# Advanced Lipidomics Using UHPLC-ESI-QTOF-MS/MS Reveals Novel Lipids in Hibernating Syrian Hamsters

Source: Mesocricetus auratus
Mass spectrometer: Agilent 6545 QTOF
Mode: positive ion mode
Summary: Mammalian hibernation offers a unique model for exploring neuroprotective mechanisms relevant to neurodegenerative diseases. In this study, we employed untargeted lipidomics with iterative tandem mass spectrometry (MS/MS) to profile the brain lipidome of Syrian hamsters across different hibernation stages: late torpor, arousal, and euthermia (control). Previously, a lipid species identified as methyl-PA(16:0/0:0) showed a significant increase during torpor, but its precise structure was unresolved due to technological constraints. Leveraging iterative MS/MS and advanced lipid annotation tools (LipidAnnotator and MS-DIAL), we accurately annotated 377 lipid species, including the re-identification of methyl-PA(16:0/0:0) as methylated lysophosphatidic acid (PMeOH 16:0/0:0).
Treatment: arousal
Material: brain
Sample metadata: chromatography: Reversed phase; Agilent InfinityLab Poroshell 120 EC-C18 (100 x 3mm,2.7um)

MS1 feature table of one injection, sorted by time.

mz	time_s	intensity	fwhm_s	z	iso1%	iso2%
204.123	301	5.2e2	95	-	-	-
508.457	302	1.4e3	47	1	53	-
441.298	302	1.1e3	29	-	-	-
461.430	302	1.1e3	49	-	-	-
457.407	302	5.5e2	96	-	-	-
1076.031	303	4.6e3	5	2	122	-
1098.013	303	4.2e3	5	2	132	-
1109.006	303	4.1e3	5	2	95	-
1119.997	303	3.7e3	5	2	102	-
1131.490	303	1.6e3	4	-	-	-
1494.828	303	1.3e3	6	1	60	39
1472.845	303	9.7e2	5	1	66	-
1213.969	303	8.9e2	5	2	131	-
1131.989	303	7.9e2	6	-	-	-
573.462	303	7.4e2	215	-	-	-
1308.444	303	6.6e2	6	-	-	-
1117.493	304	5.6e2	5	-	-	-
1308.945	304	5.1e2	5	-	-	-
420.404	305	8.5e2	37	-	-	-
251.185	305	7.9e2	16	-	-	-
269.035	305	6.0e2	191	-	-	-
489.398	305	5.3e2	39	-	-	-
464.431	306	1.3e3	46	1	45	-
425.305	306	8.3e2	6	-	-	-
410.333	306	7.5e2	5	-	-	-
149.100	306	5.8e2	83	-	-	-
115.088	306	5.0e2	19	-	-	-
110.084	308	5.9e2	25	-	-	-
165.137	308	5.5e2	51	-	-	-
131.006	308	5.2e2	54	-	-	-
493.417	309	5.3e2	52	-	-	-
120.983	309	5.2e2	21	-	-	-
178.125	310	1.0e3	14	-	-	-
386.383	310	5.2e2	18	-	-	-
433.331	311	8.6e2	29	-	-	-
165.965	311	6.2e2	187	-	-	-
383.330	312	5.1e2	27	-	-	-
776.577	313	9.8e2	10	1	48	-
491.384	313	7.9e2	42	-	-	-
792.573	313	7.6e2	13	-	-	-
436.396	313	5.0e2	23	-	-	-
132.139	315	5.6e2	38	-	-	-
167.117	315	5.1e2	11	-	-	-
241.003	316	1.7e3	202	-	-	-
213.009	316	1.7e3	171	-	-	-
114.110	316	7.6e2	105	-	-	-
133.086	316	6.2e2	157	-	-	-
361.223	318	5.6e2	104	-	-	-
202.180	319	5.4e2	122	-	-	-
946.458	319	5.1e2	7	-	-	-
880.511	320	2.6e3	12	1	56	-
716.228	321	3.6e3	5	1	62	49
757.255	321	2.9e3	5	1	60	51
902.491	321	8.6e2	13	1	66	-
924.476	321	5.3e2	8	-	-	-
160.974	321	4.9e2	25	-	-	-
105.029	322	1.5e3	167	-	-	-
234.185	322	9.1e2	66	-	-	-
427.385	322	5.7e2	34	-	-	-
647.503	322	5.6e2	4	-	-	-
962.481	323	1.2e3	5	2	92	-
973.473	323	8.5e2	7	2	115	-
951.491	323	8.5e2	5	2	67	-
940.500	323	8.4e2	8	2	114	-
882.518	323	6.5e2	8	-	-	-
226.988	323	5.7e2	65	-	-	-
984.459	324	9.0e2	8	2	78	-
463.375	324	5.7e2	39	-	-	-
345.232	325	6.2e2	173	-	-	-
631.483	326	1.5e3	5	1	38	-
389.259	326	7.4e2	170	-	-	-
157.140	326	6.9e2	11	-	-	-
366.139	326	5.5e2	5	-	-	-
930.485	327	1.9e3	11	2	105	-
534.499	327	7.0e2	4	-	-	-
1151.404	327	6.5e2	10	2	95	-
1098.433	327	5.5e2	4	2	94	-
1566.847	327	5.3e2	4	1	107	-
1004.460	327	5.0e2	4	2	123	-
919.494	328	1.9e3	9	2	96	-
597.487	328	7.9e2	7	-	-	-
103.955	329	6.0e2	156	-	-	-
657.498	330	1.3e3	7	-	-	-
711.496	330	6.0e2	4	-	-	-
621.426	330	4.9e2	5	-	-	-
856.512	331	8.0e2	15	1	61	-
921.483	331	5.9e2	11	-	-	-
836.544	331	5.8e2	6	-	-	-
1181.751	332	4.4e3	7	1	67	32
963.457	332	4.3e3	10	2	96	-
1203.732	332	4.2e3	6	1	63	28
974.449	332	2.1e3	8	2	102	-
1057.430	332	1.4e3	11	2	93	-
1046.439	332	1.1e3	6	2	89	-
292.103	332	7.1e2	7	-	-	-
1384.827	332	6.6e2	5	1	76	-
1006.447	332	5.3e2	4	-	-	-
415.273	332	5.1e2	11	-	-	-
728.602	333	1.0e3	6	1	47	-
274.092	333	7.7e2	8	-	-	-
985.443	333	7.3e2	6	2	80	-
169.133	333	6.8e2	222	-	-	-
603.508	333	5.9e2	33	-	-	-
1267.609	333	5.2e2	5	-	-	-
448.350	334	1.5e3	36	-	-	-
686.181	334	1.1e3	8	1	70	60
484.385	334	5.6e2	34	-	-	-
151.119	335	5.4e2	4	-	-	-
700.570	336	1.2e3	5	1	56	-
138.128	337	2.1e3	176	-	-	-
509.430	337	1.8e3	7	-	-	-
440.409	339	7.9e2	8	-	-	-
626.215	339	6.7e2	5	-	-	-
812.543	339	6.4e2	5	-	-	-
252.159	339	6.1e2	112	-	-	-
624.507	339	5.1e2	5	-	-	-
447.346	340	3.4e3	39	-	-	-
318.278	340	5.1e2	215	-	-	-
469.328	341	8.1e2	43	-	-	-
383.443	341	5.6e2	23	-	-	-
126.127	341	5.4e2	22	-	-	-
505.396	342	4.3e3	49	1	40	-
241.039	342	7.6e2	115	-	-	-
714.587	342	5.9e2	30	-	-	-
178.124	343	1.2e3	47	-	-	-
534.499	343	9.2e2	4	-	-	-
144.927	344	5.0e2	106	-	-	-
382.440	345	1.4e3	44	-	-	-
485.432	346	2.1e3	8	1	47	-
427.380	346	1.2e3	7	-	-	-
1144.027	346	6.6e2	7	2	165	-
468.455	346	5.0e2	5	-	-	-
726.587	347	1.5e3	6	1	44	26
1122.045	347	9.7e2	5	2	111	-
1111.053	347	9.3e2	6	2	120	-
748.568	347	8.8e2	5	-	-	-
1133.037	347	8.5e2	6	2	113	-
1155.517	347	6.9e2	8	2	73	-
324.229	347	5.6e2	110	-	-	-
430.385	348	4.3e3	14	-	-	-
469.364	348	1.2e3	4	-	-	-
1100.061	348	1.2e3	7	2	127	-
367.270	348	6.6e2	31	-	-	-
371.228	348	5.0e2	96	-	-	-
385.346	349	6.5e2	9	-	-	-
470.368	349	6.3e2	6	-	-	-
613.558	349	5.7e2	26	-	-	-
262.981	349	5.7e2	46	-	-	-
484.414	349	5.4e2	44	-	-	-
425.338	350	9.7e2	7	-	-	-
399.355	350	6.7e2	20	-	-	-
530.439	351	6.4e2	8	-	-	-
548.503	351	5.1e2	148	-	-	-
528.411	351	5.0e2	26	-	-	-
623.503	352	3.6e3	6	1	48	14
1079.057	352	2.5e3	6	2	100	-
905.514	352	2.0e3	6	1	51	-
1101.038	352	2.0e3	5	2	99	-
883.531	352	1.9e3	6	1	50	-
657.235	352	1.9e3	11	1	45	-
1123.022	352	1.5e3	6	2	91	-
1090.047	352	1.4e3	7	2	107	-
927.496	352	1.2e3	5	-	-	-
900.559	352	9.0e2	5	1	45	-
175.119	352	5.4e2	146	-	-	-
1145.506	352	5.0e2	4	-	-	-
1112.030	353	1.6e3	6	2	94	-
1134.013	353	1.0e3	7	2	118	-
268.998	353	9.1e2	121	-	-	-
170.998	353	8.2e2	58	-	-	-
675.543	356	4.3e3	7	1	36	11
562.567	356	8.4e2	25	1	53	-
697.527	356	7.3e2	6	-	-	-
612.555	358	1.2e3	30	-	-	-
931.529	358	6.1e2	4	-	-	-
649.517	359	8.9e2	6	1	53	-
909.547	359	6.3e2	5	-	-	-
484.446	359	5.5e2	37	-	-	-
678.506	360	8.0e2	6	-	-	-
238.144	361	5.5e2	37	-	-	-
876.559	362	2.3e3	7	1	54	-
985.499	362	1.1e3	7	1	56	-
945.484	362	9.9e2	5	-	-	-
172.096	362	6.5e2	152	-	-	-
138.091	362	5.3e2	16	-	-	-
131.006	362	5.0e2	33	-	-	-
1091.443	363	1.1e3	7	1	61	-
812.542	363	1.1e3	7	1	39	-
817.498	363	7.2e2	6	-	-	-
925.478	363	5.2e2	5	-	-	-
566.525	364	9.9e2	6	1	46	-
549.489	364	9.2e2	13	-	-	-
133.086	364	6.6e2	68	-	-	-
795.517	364	5.4e2	4	-	-	-
228.195	365	6.0e2	48	-	-	-
517.429	366	6.8e2	28	-	-	-
132.138	366	5.9e2	22	-	-	-
739.527	367	8.0e2	5	-	-	-
477.310	367	5.9e2	126	-	-	-
358.207	367	5.1e2	19	-	-	-
